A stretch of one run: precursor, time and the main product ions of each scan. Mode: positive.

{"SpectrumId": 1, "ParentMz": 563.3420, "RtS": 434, "masses": [50.9351,181.0413,263.9464,270.2730,278.1607,293.1639,294.1681,295.1691,321.1961,323.8343], "heights": [3.7,8.9,3.7,13.5,4.6,100.0,25.9,4.1,6.0,3.8]}

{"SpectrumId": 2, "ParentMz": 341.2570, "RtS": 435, "masses": [159.0624,172.0727,173.0785,186.0880,277.1001,299.9002,321.1991,322.8864,339.2098,341.2593], "heights": [47.9,28.1,28.1,15.2,18.1,16.9,26.0,16.9,21.0,100.0]}

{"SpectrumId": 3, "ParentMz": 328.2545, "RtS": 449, "masses": [153.2007,173.0710,185.0167,198.0947,212.9169,225.0952,227.0810,246.1945,285.1607,328.2546], "heights": [7.4,9.4,7.7,8.5,8.4,7.4,8.1,7.5,8.4,100.0]}

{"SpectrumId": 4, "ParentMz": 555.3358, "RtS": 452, "masses": [211.0827,211.1248,357.1793,358.1821,409.2820,410.2885,411.1926,537.3319,538.3389,555.3386], "heights": [14.8,19.3,36.9,17.0,53.5,24.0,26.2,15.9,21.2,100.0]}

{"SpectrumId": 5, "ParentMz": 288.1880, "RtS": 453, "masses": [146.0583,147.0635,175.0578,176.0636,186.0500,188.0663,189.0693,198.9234,286.1737,288.1886], "heights": [14.2,11.2,81.4,23.0,70.2,16.4,14.9,11.6,15.4,100.0]}

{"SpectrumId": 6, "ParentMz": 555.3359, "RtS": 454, "masses": [211.1211,357.1787,358.1672,409.2816,412.1969,450.9489,460.1356,531.3605,539.3499,555.3356], "heights": [32.5,53.5,20.4,57.6,17.9,14.4,14.2,14.0,14.4,100.0]}

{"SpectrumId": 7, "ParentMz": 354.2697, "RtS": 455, "masses": [159.0620,172.0710,173.0757,186.0865,187.0895,256.1591,270.1725,284.1944,352.2693,354.2699], "heights": [7.8,12.0,3.7,5.0,1.7,1.7,2.1,1.9,1.6,100.0]}

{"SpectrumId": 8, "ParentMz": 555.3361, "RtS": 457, "masses": [211.1275,239.1538,357.1802,385.2069,386.2040,409.2796,410.2841,494.7736,498.7946,555.3344], "heights": [21.3,18.8,17.8,11.6,10.6,26.8,15.4,13.3,10.7,100.0]}

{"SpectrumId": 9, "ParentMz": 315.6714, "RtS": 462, "masses": [146.0386,203.0489,204.1785,225.0385,231.9112,234.8948,238.1101,264.1371,284.8853,285.1640], "heights": [63.3,62.2,65.3,67.4,65.3,66.3,97.0,66.3,67.4,100.0]}

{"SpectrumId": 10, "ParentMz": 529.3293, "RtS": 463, "masses": [159.0633,172.0720,238.1746,242.1456,244.1632,260.1571,270.1774,271.1810,272.1879,529.3239], "heights": [4.6,8.8,3.7,3.7,5.9,17.6,100.0,31.7,4.3,3.6]}

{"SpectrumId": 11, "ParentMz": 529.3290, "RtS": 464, "masses": [159.0617,172.0699,186.0897,214.1201,242.1436,244.1647,260.1565,261.1623,270.1787,271.1821], "heights": [4.0,12.6,5.3,4.8,6.1,5.6,17.6,5.0,100.0,29.2]}

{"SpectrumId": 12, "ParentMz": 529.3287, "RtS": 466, "masses": [172.0694,173.0762,185.0777,242.1485,260.1573,261.1607,268.1674,270.1780,271.1801,272.1850], "heights": [6.2,2.5,2.6,3.7,16.0,4.3,2.3,100.0,28.5,4.1]}

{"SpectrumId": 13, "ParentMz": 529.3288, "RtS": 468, "masses": [172.0697,173.0749,228.1310,229.1351,242.1458,260.1580,261.1563,270.1771,271.1808,272.1859], "heights": [17.7,6.5,15.4,4.6,8.7,28.9,6.2,100.0,26.0,5.4]}

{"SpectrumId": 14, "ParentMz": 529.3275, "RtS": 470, "masses": [159.0620,172.0691,209.9629,228.1336,229.1349,260.1553,270.1779,271.1800,312.2215,463.1699], "heights": [21.1,34.7,12.1,18.3,13.0,23.2,100.0,27.9,13.4,13.8]}

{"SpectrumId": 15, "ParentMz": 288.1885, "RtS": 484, "masses": [162.0511,175.0590,176.0667,186.0488,187.0500,191.9333,199.1676,219.0859,286.1717,288.1888], "heights": [10.6,79.4,7.8,32.9,11.0,7.7,9.2,7.9,14.2,100.0]}

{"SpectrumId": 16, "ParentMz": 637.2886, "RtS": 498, "masses": [337.0149,393.0806,469.1062,525.1683,526.1638,581.2253,582.2280,583.2442,586.3301,637.2886], "heights": [10.7,14.7,8.3,26.6,9.8,100.0,40.5,9.4,7.4,44.8]}

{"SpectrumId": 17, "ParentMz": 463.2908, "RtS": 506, "masses": [240.0446,295.1862,296.1904,313.1965,315.2054,331.2085,351.1683,352.1692,443.1585,463.2905], "heights": [10.4,22.9,13.5,16.2,9.4,35.8,48.5,18.3,11.2,100.0]}

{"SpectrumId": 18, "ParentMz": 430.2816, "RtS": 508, "masses": [120.0760,244.0882,247.1536,295.1857,313.1977,318.1576,319.1609,331.0507,331.2016,430.2813], "heights": [11.7,8.0,8.0,11.6,9.1,83.2,12.1,7.6,9.3,100.0]}

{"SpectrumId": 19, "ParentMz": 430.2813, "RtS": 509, "masses": [135.8647,229.7746,295.1827,296.1805,318.1600,319.1588,336.1987,363.1977,403.2831,430.2821], "heights": [13.4,13.2,12.5,18.4,78.3,13.0,12.6,11.9,12.6,100.0]}

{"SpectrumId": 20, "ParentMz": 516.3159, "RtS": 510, "masses": [202.1162,248.1198,249.1256,266.1305,344.1757,404.1936,405.1901,456.2962,457.3030,516.3146], "heights": [17.3,48.7,11.9,17.7,26.4,32.3,10.2,25.3,15.1,100.0]}

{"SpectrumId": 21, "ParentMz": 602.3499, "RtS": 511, "masses": [274.1319,286.1692,292.1471,293.1567,321.2013,339.2117,491.2418,542.3287,543.3563,602.3485], "heights": [20.0,11.1,17.7,12.4,33.2,52.0,12.5,23.0,11.8,100.0]}

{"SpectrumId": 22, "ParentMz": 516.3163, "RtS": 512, "masses": [221.1273,245.1512,248.1200,266.1330,267.1349,344.1723,404.1975,456.2944,469.1650,516.3141], "heights": [21.1,24.7,53.8,34.6,27.2,40.5,54.4,70.2,24.1,100.0]}

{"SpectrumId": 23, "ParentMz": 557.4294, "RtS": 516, "masses": [378.2797,378.7814,379.2818,379.7820,380.2753,380.7800], "heights": [100.0,45.0,11.5,4.1,4.0,2.1]}

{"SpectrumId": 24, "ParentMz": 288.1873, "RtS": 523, "masses": [175.0573,176.0633,186.0504,188.0659,190.0788,200.0607,219.0868,235.1209,286.1717,288.1885], "heights": [69.8,19.1,44.1,24.5,9.4,9.9,13.5,10.4,23.6,100.0]}

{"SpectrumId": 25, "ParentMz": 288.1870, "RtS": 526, "masses": [146.0554,174.0492,175.0576,176.0643,186.0496,187.0487,188.0680,273.1488,286.1718,288.1892], "heights": [20.1,9.5,58.1,15.3,38.1,10.2,15.0,9.8,24.9,100.0]}

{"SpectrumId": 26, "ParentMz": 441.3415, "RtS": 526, "masses": [127.0359,301.3280,343.8680,356.8315,358.1397,359.2386,372.1528,377.8418,439.2955,441.3456], "heights": [15.1,17.1,18.9,14.6,15.1,24.0,15.6,16.4,18.4,100.0]}

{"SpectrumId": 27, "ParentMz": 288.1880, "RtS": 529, "masses": [146.0559,157.0131,172.0676,175.0583,186.0500,188.0651,189.0669,214.0871,286.1724,288.1890], "heights": [10.1,10.9,7.4,43.2,28.6,12.7,6.4,7.1,16.1,100.0]}

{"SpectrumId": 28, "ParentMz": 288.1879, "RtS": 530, "masses": [146.0559,147.0643,175.0568,176.0636,186.0489,188.0589,193.0150,209.0876,286.1748,288.1885], "heights": [12.1,9.3,47.1,9.6,26.2,10.6,8.1,8.4,14.0,100.0]}

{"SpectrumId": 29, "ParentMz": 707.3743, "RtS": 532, "masses": [313.1711,425.7114,482.8082,489.9144,512.7688,552.7825,563.4947,575.3478,705.4494,707.3723], "heights": [10.3,12.2,10.0,12.4,12.2,11.4,9.5,9.7,11.2,100.0]}

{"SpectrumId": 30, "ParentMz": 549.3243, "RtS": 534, "masses": [179.0646,183.0624,207.0592,225.0670,294.0867,337.2002,437.1991,489.3072,490.3116,549.3242], "heights": [13.8,10.9,11.1,46.9,9.1,17.1,27.5,31.2,31.4,100.0]}

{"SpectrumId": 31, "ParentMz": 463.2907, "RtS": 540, "masses": [141.0484,309.8011,351.1664,376.1039,398.8257,407.2311,422.9621,444.1447,452.6781,463.2904], "heights": [14.1,15.7,100.0,16.4,13.6,29.3,15.0,13.2,15.7,97.7]}

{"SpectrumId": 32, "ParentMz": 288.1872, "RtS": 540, "masses": [147.0612,174.0510,175.0582,184.0683,186.0483,188.0662,189.0681,200.0191,286.1703,288.1877], "heights": [10.1,17.9,45.7,12.9,27.0,12.8,10.6,9.7,22.3,100.0]}

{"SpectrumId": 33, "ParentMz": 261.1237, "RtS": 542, "masses": [76.0760,100.0820,100.1051,147.0607,168.0756,175.0571,176.0613,188.0653,189.0744,261.1239], "heights": [5.3,4.9,4.5,15.9,4.8,100.0,10.8,18.6,6.1,7.8]}

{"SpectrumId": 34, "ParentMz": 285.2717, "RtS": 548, "masses": [103.1435,133.0532,162.0526,174.0525,175.0566,186.0502,188.0669,200.0697,202.0807,273.0425], "heights": [26.9,23.7,25.1,21.9,100.0,93.3,42.4,33.6,35.3,21.6]}

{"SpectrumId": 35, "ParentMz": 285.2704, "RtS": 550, "masses": [133.0509,146.0698,147.0619,170.0541,175.0569,186.0500,186.9807,188.0650,245.0349,272.1230], "heights": [23.9,19.7,21.5,22.2,100.0,96.5,22.5,19.7,21.1,22.9]}

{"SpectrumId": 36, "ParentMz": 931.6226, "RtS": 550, "masses": [365.2742,382.4723,429.1492,477.3048,478.3098,479.3021,661.2864,716.3286,842.9396,856.7340], "heights": [6.9,7.0,7.8,100.0,41.1,14.4,6.7,7.0,8.4,8.0]}

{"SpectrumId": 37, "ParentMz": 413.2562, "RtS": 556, "masses": [163.9343,170.9991,175.1417,186.0490,189.0115,225.0564,301.1313,302.1331,302.9011,413.2570], "heights": [13.9,51.7,15.4,15.6,100.0,17.8,82.7,21.6,14.2,24.0]}

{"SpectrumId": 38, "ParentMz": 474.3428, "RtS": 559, "masses": [153.0477,171.0601,360.2036,361.1812,362.2235,363.2218,365.1842,413.2495,417.2870,474.3418], "heights": [24.6,13.8,15.6,23.0,81.2,12.1,28.6,11.6,11.8,100.0]}

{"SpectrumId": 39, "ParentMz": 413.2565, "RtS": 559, "masses": [147.1246,170.9998,185.1250,189.0095,190.0188,240.9577,301.1334,302.1336,303.1406,413.2551], "heights": [8.8,28.7,8.4,83.4,14.8,8.4,100.0,8.6,8.4,30.8]}

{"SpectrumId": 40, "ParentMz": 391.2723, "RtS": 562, "masses": [99.1034,149.0205,150.0213,200.9964,279.1501,280.1502,290.1636,306.0420,362.9135,391.2688], "heights": [9.6,100.0,16.3,10.8,17.6,15.2,10.1,10.8,11.8,22.8]}

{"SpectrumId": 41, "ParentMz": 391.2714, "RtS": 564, "masses": [121.0287,149.0186,150.0215,184.8815,246.2663,247.0441,331.1701,334.6869,344.1964,389.2394], "heights": [13.9,100.0,19.1,12.5,16.5,15.3,13.7,16.3,13.7,16.0]}

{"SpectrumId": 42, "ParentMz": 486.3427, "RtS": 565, "masses": [118.9198,240.9175,262.0977,290.1602,306.0873,355.0748,374.2198,375.2247,429.3388,486.3448], "heights": [3.3,3.5,15.6,3.1,3.3,3.3,51.1,19.2,3.0,100.0]}

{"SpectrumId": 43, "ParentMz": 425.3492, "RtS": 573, "masses": [218.2251,222.8991,240.9085,242.9255,304.0237,308.9020,342.8302,356.2301,422.8108,425.3490], "heights": [12.3,21.1,11.7,10.9,12.3,12.3,10.9,11.7,10.8,100.0]}

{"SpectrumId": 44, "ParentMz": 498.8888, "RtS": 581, "masses": [90.0682,158.9594,162.0577,226.9456,230.9127,258.0449,260.1547,390.7949,496.3056,497.3154], "heights": [11.3,100.0,12.9,90.5,11.7,12.7,13.3,11.5,11.9,12.5]}

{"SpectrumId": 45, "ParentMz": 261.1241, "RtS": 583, "masses": [133.0463,139.0736,146.0539,147.0659,174.9628,175.0579,176.0638,188.0650,248.1270,261.1254], "heights": [8.8,7.5,10.4,18.8,8.0,100.0,10.3,16.2,7.4,22.2]}

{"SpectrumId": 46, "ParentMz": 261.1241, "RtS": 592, "masses": [146.0544,147.0668,153.9723,157.0904,175.0578,176.0611,188.0661,204.1018,218.0811,261.1233], "heights": [12.7,15.5,9.6,8.0,100.0,17.8,37.6,8.0,8.0,10.1]}

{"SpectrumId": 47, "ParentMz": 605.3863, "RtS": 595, "masses": [225.0704,226.0718,226.9452,490.3081,493.2675,545.3701,546.3657,602.4230,603.4261,605.3871], "heights": [26.1,12.1,11.2,17.9,14.1,14.7,9.5,40.0,28.4,100.0]}

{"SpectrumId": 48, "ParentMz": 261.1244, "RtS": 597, "masses": [137.0916,143.0684,146.0573,147.0643,175.0569,176.0647,188.0671,189.0727,245.1003,261.1204], "heights": [9.1,6.7,16.1,16.4,100.0,19.5,12.8,10.5,9.7,8.3]}

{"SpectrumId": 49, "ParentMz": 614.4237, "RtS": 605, "masses": [146.9582,478.3823,502.3033,503.2998,508.0460,511.3150,611.9673,612.3046,612.4037,614.4230], "heights": [4.7,4.4,13.2,5.0,5.0,5.5,4.5,4.8,5.0,100.0]}

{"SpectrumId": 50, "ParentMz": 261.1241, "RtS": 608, "masses": [69.9320,133.0477,144.0813,146.0557,147.0655,175.0584,176.0628,188.0634,247.1139,261.1249], "heights": [10.4,12.2,9.4,13.7,17.0,100.0,14.0,12.3,14.1,26.7]}

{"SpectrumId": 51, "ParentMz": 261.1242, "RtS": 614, "masses": [160.0710,167.9854,175.0570,176.0602,177.0633,188.0679,190.0778,245.0474,248.1263,261.1246], "heights": [9.7,9.3,100.0,19.9,16.8,22.7,10.2,9.3,17.9,25.5]}

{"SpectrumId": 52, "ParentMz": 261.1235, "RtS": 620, "masses": [59.9101,119.0695,142.0638,147.0634,175.0574,176.0618,188.0653,189.0769,202.1061,261.1215], "heights": [8.0,11.3,8.0,11.4,100.0,30.9,16.6,13.8,7.6,18.6]}

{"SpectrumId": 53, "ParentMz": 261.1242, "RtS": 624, "masses": [78.0754,78.9337,93.1215,119.0717,175.0574,176.0593,186.0816,188.0660,247.1098,261.1266], "heights": [7.8,8.6,7.8,7.6,100.0,35.8,7.9,15.3,7.7,14.4]}

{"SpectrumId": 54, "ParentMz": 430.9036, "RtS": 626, "masses": [66.9716,90.9755,158.9592,160.9682,226.9459,286.1221,287.1964,371.2325,406.9221,429.3026], "heights": [13.0,22.8,100.0,15.0,52.4,12.8,14.6,12.0,14.8,30.0]}

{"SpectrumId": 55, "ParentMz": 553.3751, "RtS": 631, "masses": [158.9594,226.9461,263.1902,312.1634,313.1731,314.1741,315.1708,485.2456,551.3365,553.3713], "heights": [7.9,7.0,12.3,4.0,100.0,29.9,7.0,3.6,7.0,22.7]}

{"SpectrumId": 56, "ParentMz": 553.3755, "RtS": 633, "masses": [106.0832,263.1887,313.1732,314.1745,315.1690,327.2256,390.8461,531.6586,551.3379,553.3762], "heights": [4.6,19.6,100.0,23.9,10.2,5.4,5.4,5.7,9.4,31.4]}

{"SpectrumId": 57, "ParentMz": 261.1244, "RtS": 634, "masses": [65.0069,131.0680,146.0552,147.0645,159.0610,162.0492,175.0575,177.0677,188.0663,261.1250], "heights": [15.5,15.9,24.1,33.3,20.7,20.7,100.0,23.6,26.3,22.7]}

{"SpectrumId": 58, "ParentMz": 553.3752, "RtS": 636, "masses": [200.1879,239.9059,240.9144,263.1875,285.1204,313.1718,314.1772,315.1761,551.3443,553.3729], "heights": [6.0,5.5,6.3,8.3,6.0,100.0,20.8,19.4,7.1,34.7]}

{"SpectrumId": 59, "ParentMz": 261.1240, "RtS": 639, "masses": [133.0463,142.9995,146.0541,147.0652,175.0579,176.0651,188.0649,189.0702,248.1188,261.1239], "heights": [18.0,16.0,18.4,28.9,100.0,25.4,15.8,35.1,15.8,31.6]}

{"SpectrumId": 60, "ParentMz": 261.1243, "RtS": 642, "masses": [106.9659,146.0576,147.0654,173.1207,175.0573,176.0606,188.0685,247.1454,248.1227,261.1212], "heights": [18.9,28.2,29.9,23.1,100.0,34.4,31.0,19.7,26.2,37.2]}

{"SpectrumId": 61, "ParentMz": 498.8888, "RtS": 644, "masses": [90.9736,109.0683,158.9587,159.9614,226.9450,228.9432,298.9061,316.2021,364.2030,497.2916], "heights": [8.9,7.7,100.0,13.8,78.4,13.2,10.4,7.7,7.7,9.8]}

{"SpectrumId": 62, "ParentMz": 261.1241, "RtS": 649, "masses": [131.0714,146.0569,173.0788,174.9970,175.0585,176.0589,188.0618,245.1190,248.1195,261.1242], "heights": [8.4,17.7,10.8,8.9,100.0,13.0,9.2,16.5,10.6,15.1]}

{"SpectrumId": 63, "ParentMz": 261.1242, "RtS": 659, "masses": [130.0668,146.0578,147.0645,175.0571,176.1487,188.0643,189.8119,245.1093,248.1272,261.1214], "heights": [10.3,14.9,20.0,100.0,11.0,11.8,9.8,11.5,17.4,17.2]}

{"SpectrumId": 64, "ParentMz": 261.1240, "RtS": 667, "masses": [135.8577,147.0625,175.0574,176.0636,188.0653,189.0743,202.0807,228.8800,244.1024,246.1165], "heights": [5.3,20.8,100.0,11.5,22.8,5.0,6.8,5.3,5.3,6.2]}

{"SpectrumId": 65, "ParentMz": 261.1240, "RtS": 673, "masses": [54.9299,130.0600,146.0554,162.0487,175.0568,176.0626,188.0633,245.7672,247.1148,261.1223], "heights": [9.0,11.1,15.3,12.5,100.0,19.0,18.4,11.4,12.1,27.8]}

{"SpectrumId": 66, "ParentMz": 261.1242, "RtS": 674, "masses": [147.0666,175.0583,176.0606,188.0709,189.0672,190.0771,204.0989,234.1232,246.1151,261.1220], "heights": [21.5,100.0,38.6,32.5,16.9,9.0,9.5,10.3,9.0,20.5]}

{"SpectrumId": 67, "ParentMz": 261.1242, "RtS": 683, "masses": [78.0051,146.0589,147.0609,159.9151,175.0574,176.0624,188.0631,234.1058,248.1228,261.1254], "heights": [12.5,12.3,19.8,12.7,100.0,12.7,18.5,12.9,18.1,31.9]}

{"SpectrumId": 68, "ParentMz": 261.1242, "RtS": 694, "masses": [147.0621,147.9025,162.0535,175.0580,176.0628,188.0660,189.0717,190.0805,248.1270,261.1217], "heights": [28.5,10.6,10.7,100.0,34.4,13.8,16.3,13.8,18.5,45.8]}

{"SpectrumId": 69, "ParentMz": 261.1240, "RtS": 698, "masses": [147.0631,162.0497,174.0484,175.0580,175.8215,176.0607,177.0660,188.0674,247.1254,261.1268], "heights": [38.6,19.6,12.4,100.0,12.4,21.3,12.1,12.6,20.2,21.5]}

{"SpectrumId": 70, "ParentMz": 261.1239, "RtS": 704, "masses": [76.0257,133.0463,158.0541,175.0571,176.0609,188.0686,245.1114,258.1042,259.1214,261.1241], "heights": [9.5,12.9,9.9,100.0,25.1,11.8,9.3,9.9,9.8,26.1]}

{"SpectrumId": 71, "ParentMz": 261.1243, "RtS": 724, "masses": [146.0530,147.0648,175.0572,176.0568,188.0650,189.0679,245.1138,248.1225,258.1330,261.1232], "heights": [19.0,22.6,100.0,21.6,21.0,34.3,20.4,20.8,13.7,29.4]}

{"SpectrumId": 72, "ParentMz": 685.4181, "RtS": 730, "masses": [158.9601,226.9488,394.7448,422.3610,466.8501,620.7670,674.7782,683.0216,683.4304,685.4213], "heights": [10.1,8.6,5.7,5.4,5.5,5.9,6.3,5.6,12.1,100.0]}

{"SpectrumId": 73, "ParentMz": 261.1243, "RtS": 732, "masses": [147.0650,162.0501,175.0583,176.0602,188.0626,189.0699,222.1209,232.0990,248.1207,261.1203], "heights": [35.5,13.9,100.0,28.6,18.9,20.4,22.5,15.5,18.1,33.0]}

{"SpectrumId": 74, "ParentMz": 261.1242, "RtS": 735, "masses": [88.8922,130.0600,146.0539,172.0702,175.0573,176.0658,188.0646,245.1240,248.1269,261.1229], "heights": [8.8,9.9,9.3,8.5,100.0,15.6,13.1,16.0,11.8,18.1]}

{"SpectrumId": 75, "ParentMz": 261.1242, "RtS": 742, "masses": [130.0609,146.0578,147.0645,157.8367,161.0439,175.0587,176.0609,206.1472,247.1263,261.1241], "heights": [17.9,29.2,18.1,17.4,17.6,100.0,36.3,19.7,19.7,40.0]}

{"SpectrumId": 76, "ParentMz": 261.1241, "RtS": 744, "masses": [147.0613,172.0676,175.0579,176.0590,188.0661,218.0987,244.1048,245.1148,248.1243,261.1237], "heights": [13.2,8.6,100.0,15.1,14.1,8.6,9.9,12.3,8.7,40.9]}

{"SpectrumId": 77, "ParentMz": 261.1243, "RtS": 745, "masses": [104.0018,146.0578,147.0620,175.0576,176.0615,188.0617,214.1541,247.1348,248.1232,261.1266], "heights": [11.3,11.9,20.3,100.0,20.9,37.0,11.5,12.8,23.2,20.5]}

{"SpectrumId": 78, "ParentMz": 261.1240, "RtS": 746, "masses": [147.0650,150.9857,162.0526,175.0570,176.0581,189.0732,242.0519,245.1094,248.1257,261.1234], "heights": [21.5,15.7,16.1,100.0,35.2,18.6,16.8,21.0,21.0,54.0]}

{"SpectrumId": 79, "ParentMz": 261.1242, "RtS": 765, "masses": [82.0403,146.0554,147.0626,175.0578,176.0626,177.1427,189.0782,216.1731,234.1094,261.1263], "heights": [9.5,27.7,16.4,100.0,16.7,10.2,9.7,12.0,10.2,31.5]}

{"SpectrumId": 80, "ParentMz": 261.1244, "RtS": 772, "masses": [123.9521,146.0530,147.0648,175.0570,176.0629,189.0754,233.1001,247.1234,248.1252,261.1284], "heights": [14.2,17.8,13.5,100.0,34.5,24.0,22.5,15.7,21.0,31.8]}

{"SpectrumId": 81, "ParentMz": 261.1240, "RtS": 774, "masses": [126.0738,175.0571,175.0802,176.0629,180.1041,188.0671,229.0817,231.0790,248.1222,261.1263], "heights": [13.7,100.0,12.9,26.9,14.6,23.7,12.7,12.5,20.7,28.5]}

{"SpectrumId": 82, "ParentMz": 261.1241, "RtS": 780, "masses": [116.9198,136.8355,147.0639,175.0579,176.0540,188.0672,189.0699,247.1252,258.1138,261.1251], "heights": [23.2,24.3,40.1,100.0,30.3,36.3,35.6,40.4,23.2,49.8]}

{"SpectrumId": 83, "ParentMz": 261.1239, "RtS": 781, "masses": [73.0379,99.0341,147.0642,175.0567,176.0591,188.0664,189.0729,202.1090,248.1236,261.1236], "heights": [17.3,16.6,25.0,100.0,41.3,32.4,26.5,16.6,25.5,15.3]}

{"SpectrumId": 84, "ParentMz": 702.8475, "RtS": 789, "masses": [158.9584,226.9445,242.9161,294.9303,346.8436,362.9153,419.7285,430.9004,452.8474,669.9692], "heights": [14.8,100.0,7.5,15.7,6.7,30.9,6.9,11.2,6.7,8.1]}

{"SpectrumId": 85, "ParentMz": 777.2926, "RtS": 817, "masses": [404.9990,411.0804,421.0305,422.0318,423.0269,439.0398,457.0477,463.0746,465.0765,515.0710], "heights": [26.0,12.7,100.0,56.7,19.3,19.2,21.4,54.7,12.7,11.4]}

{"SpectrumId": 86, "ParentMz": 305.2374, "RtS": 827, "masses": [215.8825,237.8731,245.8877,255.8849,260.9175,263.9024,264.9021,268.9692,269.9117,283.1657], "heights": [24.4,56.3,31.5,23.5,17.2,100.0,14.1,16.1,23.9,14.3]}

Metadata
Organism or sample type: Pseudomonas aeruginosa
Acquired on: maXis
Strain: clinical isolate
Method: maXis
Extract: crude extract
Dataset: Pseudomonas aeruginosa clinic isolates crude extraction Dataset
